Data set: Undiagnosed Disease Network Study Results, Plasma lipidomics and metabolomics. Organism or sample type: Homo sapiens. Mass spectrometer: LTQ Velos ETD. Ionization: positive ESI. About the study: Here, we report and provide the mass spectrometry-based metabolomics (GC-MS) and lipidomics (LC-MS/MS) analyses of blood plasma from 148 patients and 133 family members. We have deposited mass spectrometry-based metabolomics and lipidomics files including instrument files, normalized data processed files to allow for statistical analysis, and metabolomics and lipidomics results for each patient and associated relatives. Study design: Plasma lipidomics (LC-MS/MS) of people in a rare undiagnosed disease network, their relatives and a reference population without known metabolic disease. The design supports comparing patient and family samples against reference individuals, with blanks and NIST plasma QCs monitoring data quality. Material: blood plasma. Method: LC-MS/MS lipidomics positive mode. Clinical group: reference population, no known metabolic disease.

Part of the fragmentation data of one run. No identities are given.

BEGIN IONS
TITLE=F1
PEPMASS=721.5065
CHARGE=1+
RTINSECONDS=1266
184.066 999
185.169 328
185.976 87
271.288 128
311.295 120
349.210 96
365.345 65
389.160 100
409.078 72
435.325 97
450.431 76
464.426 72
475.354 92
477.337 183
479.364 97
499.101 77
517.268 76
547.449 63
577.655 71
578.384 62
579.229 66
591.351 104
597.622 626
598.525 104
617.527 81
623.176 96
629.501 87
633.518 132
650.934 99
661.227 76
663.612 251
679.914 129
685.586 69
703.342 573
704.647 175
713.592 156
END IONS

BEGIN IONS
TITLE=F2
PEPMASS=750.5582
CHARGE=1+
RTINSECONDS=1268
146.982 141
184.074 999
185.077 214
186.078 85
604.539 44
626.523 73
END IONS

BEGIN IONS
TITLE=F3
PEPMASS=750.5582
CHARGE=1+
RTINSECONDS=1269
184.072 909
185.057 176
359.330 96
364.256 258
387.392 53
390.313 102
392.336 258
625.597 999
626.626 853
651.606 129
652.578 58
663.548 205
706.750 75
707.668 41
732.703 161
END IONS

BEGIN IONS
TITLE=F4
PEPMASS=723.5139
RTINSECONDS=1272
184.026 193
185.136 88
186.082 71
269.273 48
565.287 44
577.466 98
579.437 42
593.438 83
598.637 251
599.593 763
603.762 62
625.610 372
635.477 40
662.231 59
663.483 484
664.516 999
665.503 46
683.956 51
705.000 176
705.757 342
706.670 250
714.195 76
END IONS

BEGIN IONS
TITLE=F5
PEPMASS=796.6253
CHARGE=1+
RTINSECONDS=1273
184.082 999
613.550 56
654.621 76
655.586 304
737.522 362
796.618 67
END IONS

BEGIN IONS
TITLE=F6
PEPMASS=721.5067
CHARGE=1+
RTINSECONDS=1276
184.074 999
185.077 235
186.078 139
END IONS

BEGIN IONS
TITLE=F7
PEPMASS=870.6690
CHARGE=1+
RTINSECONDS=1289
98.008 57
184.074 999
204.129 57
214.995 67
305.828 63
310.660 61
619.368 66
655.226 71
860.801 66
END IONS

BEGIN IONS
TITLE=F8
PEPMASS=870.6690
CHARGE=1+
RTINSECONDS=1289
685.707 61
811.156 78
811.788 190
812.750 999
834.523 41
END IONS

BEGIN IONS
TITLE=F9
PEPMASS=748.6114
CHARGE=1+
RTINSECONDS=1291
184.052 999
185.059 216
186.050 51
END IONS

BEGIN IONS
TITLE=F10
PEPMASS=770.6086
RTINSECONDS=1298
184.087 235
629.609 999
710.613 169
711.594 66
END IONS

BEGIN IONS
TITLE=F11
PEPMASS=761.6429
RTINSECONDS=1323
184.069 999
185.080 289
186.145 103
743.751 189
END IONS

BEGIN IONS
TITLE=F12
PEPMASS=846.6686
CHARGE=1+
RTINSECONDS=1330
661.656 474
705.666 53
787.629 426
788.693 999
816.503 69
END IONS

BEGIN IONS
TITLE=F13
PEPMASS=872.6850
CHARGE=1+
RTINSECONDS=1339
113.851 49
128.149 43
146.982 113
182.035 47
184.073 999
199.163 44
213.895 44
259.217 47
278.744 54
309.278 100
311.756 46
480.872 46
512.614 50
520.478 56
545.743 43
551.942 46
556.935 45
666.536 50
787.111 43
811.986 51
813.579 56
END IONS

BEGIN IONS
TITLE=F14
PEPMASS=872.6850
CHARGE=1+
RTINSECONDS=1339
184.099 70
309.344 41
588.324 42
687.845 131
689.812 63
690.641 60
807.891 54
812.537 140
813.773 599
814.750 999
833.816 93
836.782 46
837.733 72
842.492 208
843.183 139
854.238 67
854.997 201
855.660 241
END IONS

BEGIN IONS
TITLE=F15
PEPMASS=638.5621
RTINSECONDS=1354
283.306 186
311.324 209
337.316 66
338.352 154
339.325 164
340.307 145
341.327 105
602.821 53
603.628 883
620.689 245
621.640 999
END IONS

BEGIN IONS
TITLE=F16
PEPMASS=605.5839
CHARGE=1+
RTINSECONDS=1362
299.265 539
346.362 468
569.700 40
570.618 604
586.836 43
588.563 999
END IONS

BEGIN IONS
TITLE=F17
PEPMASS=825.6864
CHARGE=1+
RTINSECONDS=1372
184.043 999
764.701 69
765.658 419
766.638 572
796.044 67
796.754 52
807.680 213
825.676 308
END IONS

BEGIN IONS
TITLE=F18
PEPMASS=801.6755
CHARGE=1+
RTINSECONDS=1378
184.047 999
185.081 137
782.749 95
783.781 101
END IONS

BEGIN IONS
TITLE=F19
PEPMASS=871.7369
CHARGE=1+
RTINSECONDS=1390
633.445 77
688.580 999
689.648 153
812.570 801
813.844 252
835.903 84
836.873 71
853.802 177
854.956 59
END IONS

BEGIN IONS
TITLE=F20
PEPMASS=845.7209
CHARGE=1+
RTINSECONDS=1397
184.066 373
460.235 74
491.294 52
520.960 47
605.676 58
606.439 90
607.377 447
612.626 49
630.695 148
631.834 86
635.379 176
656.788 114
660.664 145
662.643 264
675.684 73
676.520 85
677.595 65
683.743 109
688.403 59
689.444 49
715.551 47
721.612 53
754.396 73
784.640 55
785.955 63
786.693 187
787.863 68
809.866 263
810.830 71
814.748 58
816.082 999
816.781 782
827.676 888
828.511 118
836.482 212
837.297 226
END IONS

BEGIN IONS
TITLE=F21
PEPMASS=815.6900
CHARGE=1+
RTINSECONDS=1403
184.037 999
185.041 250
186.044 80
797.675 281
END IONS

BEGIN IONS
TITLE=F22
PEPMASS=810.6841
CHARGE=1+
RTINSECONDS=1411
146.982 243
184.074 750
262.253 45
283.263 42
555.362 49
626.584 868
627.589 999
750.578 355
751.582 461
END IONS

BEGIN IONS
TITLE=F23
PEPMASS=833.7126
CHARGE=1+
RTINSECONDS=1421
184.058 999
774.789 52
777.553 148
804.460 203
815.827 114
END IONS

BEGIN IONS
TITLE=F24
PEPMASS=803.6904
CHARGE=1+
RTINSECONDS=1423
184.088 999
185.022 168
784.727 174
785.741 83
END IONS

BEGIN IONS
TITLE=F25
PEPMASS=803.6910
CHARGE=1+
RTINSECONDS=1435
184.040 999
185.057 152
784.780 105
785.751 92
END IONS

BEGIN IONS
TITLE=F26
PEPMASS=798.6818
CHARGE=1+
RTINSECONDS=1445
184.074 999
185.077 52
264.269 54
END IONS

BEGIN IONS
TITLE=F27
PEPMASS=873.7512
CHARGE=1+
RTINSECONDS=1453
309.150 81
342.232 85
489.663 75
499.354 79
532.834 88
576.622 182
578.301 127
599.696 183
600.597 125
601.709 94
615.475 88
634.572 126
635.470 949
641.394 88
643.919 85
669.986 96
688.867 99
690.510 999
691.832 227
704.542 91
722.669 84
743.584 149
800.016 111
812.098 115
813.760 243
814.691 213
815.855 415
837.031 113
837.899 773
838.902 238
840.017 106
843.866 198
844.925 78
854.929 238
855.919 631
856.708 444
END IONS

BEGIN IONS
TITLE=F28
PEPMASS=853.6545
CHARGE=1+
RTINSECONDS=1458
162.956 999
184.074 641
614.623 42
670.591 88
794.584 534
795.586 59
END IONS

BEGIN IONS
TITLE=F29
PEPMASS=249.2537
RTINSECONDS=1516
118.107 258
132.137 999
231.145 142
END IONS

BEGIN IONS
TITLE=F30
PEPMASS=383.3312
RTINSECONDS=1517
123.079 83
137.114 58
157.113 94
163.172 80
183.141 52
193.116 50
209.153 58
211.132 65
223.120 54
225.138 55
239.204 73
247.287 86
253.049 147
257.259 48
267.208 83
271.289 49
295.153 146
309.202 64
323.228 269
325.219 88
327.108 288
337.333 51
339.213 48
341.235 51
347.225 78
365.311 999
366.346 74
END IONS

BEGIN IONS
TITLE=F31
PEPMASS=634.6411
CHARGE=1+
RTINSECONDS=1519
252.269 102
253.273 128
264.269 757
265.272 999
266.276 277
282.280 184
283.283 238
284.285 67
368.390 88
616.638 170
634.644 59
END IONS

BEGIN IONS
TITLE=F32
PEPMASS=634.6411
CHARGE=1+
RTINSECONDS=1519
264.321 533
265.300 527
266.285 163
282.310 62
283.300 63
369.413 52
603.688 140
604.638 110
615.680 985
616.609 999
END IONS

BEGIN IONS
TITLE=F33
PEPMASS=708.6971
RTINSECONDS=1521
311.346 47
407.393 44
409.394 93
411.439 45
437.418 80
579.668 51
632.702 356
648.444 107
649.551 57
650.714 999
662.799 45
663.561 99
672.560 47
673.612 68
690.673 794
691.637 317
699.832 44
END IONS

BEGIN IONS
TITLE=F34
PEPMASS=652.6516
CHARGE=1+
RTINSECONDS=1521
133.086 228
264.268 73
283.263 208
284.298 49
286.273 66
297.279 900
298.312 54
309.278 103
311.295 999
350.309 41
634.652 469
END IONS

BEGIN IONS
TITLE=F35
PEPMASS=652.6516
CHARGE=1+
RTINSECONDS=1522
297.301 117
311.304 130
634.726 999
635.556 330
END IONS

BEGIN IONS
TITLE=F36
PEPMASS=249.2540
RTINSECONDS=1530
118.136 283
132.127 999
231.160 133
END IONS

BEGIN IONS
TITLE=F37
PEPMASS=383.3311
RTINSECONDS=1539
123.115 7
137.047 10
149.117 5
157.133 8
163.158 9
177.165 5
183.144 6
193.217 6
197.107 5
209.211 5
211.105 7
213.165 5
223.130 6
225.183 7
237.073 6
239.113 11
243.260 6
247.213 12
251.057 7
253.118 12
267.126 5
281.235 7
295.153 18
309.136 8
323.188 33
324.198 6
325.197 11
327.078 43
337.246 8
339.174 7
341.236 6
347.241 10
355.356 7
365.287 105
366.267 13
383.333 999
END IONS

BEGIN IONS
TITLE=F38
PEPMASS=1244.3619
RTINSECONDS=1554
356.388 80
591.362 71
622.593 72
711.461 68
797.822 75
898.386 128
904.132 85
923.857 114
935.795 97
936.943 67
941.916 138
960.798 75
997.040 79
998.116 194
1016.883 77
1081.419 91
1098.414 81
1101.255 82
1111.981 81
1113.084 69
1116.616 78
1131.109 93
1156.207 71
1158.909 245
1178.617 135
1184.386 207
1185.109 235
1186.308 89
1197.374 165
1200.515 130
1207.328 67
1209.094 201
1226.094 676
1227.157 999
1229.197 68
1236.334 74
END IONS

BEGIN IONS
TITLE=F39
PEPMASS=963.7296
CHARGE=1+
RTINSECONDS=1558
291.239 224
347.291 148
655.578 999
945.818 269
946.869 48
END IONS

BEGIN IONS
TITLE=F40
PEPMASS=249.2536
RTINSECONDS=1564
118.153 269
132.144 999
231.145 135
END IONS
